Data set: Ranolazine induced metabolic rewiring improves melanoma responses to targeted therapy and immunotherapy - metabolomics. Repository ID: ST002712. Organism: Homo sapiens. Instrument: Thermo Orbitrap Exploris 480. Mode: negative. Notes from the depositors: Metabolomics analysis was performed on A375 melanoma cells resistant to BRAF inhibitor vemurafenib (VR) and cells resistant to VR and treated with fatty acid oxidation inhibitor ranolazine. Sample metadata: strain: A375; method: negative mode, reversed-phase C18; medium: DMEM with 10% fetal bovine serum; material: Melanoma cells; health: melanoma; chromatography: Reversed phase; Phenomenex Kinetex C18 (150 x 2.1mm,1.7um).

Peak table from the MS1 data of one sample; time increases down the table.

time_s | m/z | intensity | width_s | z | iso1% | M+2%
42 | 364.986 | 1.1e5 | 2 | - | - | -
42 | 620.978 | 6.1e5 | 3 | - | - | -
42 | 262.976 | 4.2e5 | 6 | - | - | -
42 | 672.992 | 3.9e5 | 4 | - | - | -
42 | 171.103 | 3.0e5 | 6 | - | - | -
42 | 596.955 | 2.5e5 | 4 | - | - | -
42 | 796.957 | 2.4e5 | 7 | - | - | -
42 | 692.973 | 1.8e5 | 5 | - | - | -
42 | 960.964 | 1.8e5 | 3 | - | - | -
42 | 87.045 | 1.7e5 | 2 | - | - | -
43 | 508.985 | 6.6e5 | 5 | - | - | -
43 | 702.982 | 3.0e5 | 3 | - | - | -
43 | 717.017 | 1.2e5 | 4 | - | - | -
43 | 650.013 | 2.8e5 | 4 | 1 | 49 | -
43 | 851.013 | 2.5e5 | 4 | - | - | -
43 | 947.031 | 2.5e5 | 3 | - | - | -
43 | 718.000 | 2.2e5 | 2 | - | - | -
43 | 374.006 | 1.6e5 | 3 | - | - | -
43 | 79.449 | 1.6e5 | 3 | - | - | -
43 | 853.007 | 1.2e5 | 2 | - | - | -
43 | 299.099 | 1.2e5 | 1 | - | - | -
43 | 164.072 | 6.8e5 | 3 | - | - | -
43 | 100.934 | 4.9e5 | 3 | - | - | -
43 | 130.944 | 4.1e5 | 3 | - | - | -
43 | 769.011 | 3.5e5 | 4 | - | - | -
43 | 232.059 | 2.5e5 | 2 | - | - | -
43 | 142.975 | 2.2e5 | 12 | - | - | -
43 | 77.892 | 1.2e5 | 2 | - | - | -
43 | 410.081 | 1.2e5 | 1 | - | - | -
43 | 828.990 | 1.2e5 | 2 | - | - | -
43 | 871.996 | 1.0e5 | 2 | - | - | -
43 | 664.983 | 2.2e5 | 2 | - | - | -
43 | 884.018 | 2.1e5 | 2 | - | - | -
43 | 168.067 | 2.0e5 | 3 | - | - | -
43 | 961.048 | 1.7e5 | 2 | - | - | -
43 | 843.016 | 1.6e5 | 2 | - | - | -
43 | 889.993 | 1.5e5 | 4 | - | - | -
44 | 143.021 | 6.9e5 | 9 | - | - | -
44 | 716.997 | 6.3e5 | 4 | - | - | -
44 | 246.075 | 4.5e5 | 2 | - | - | -
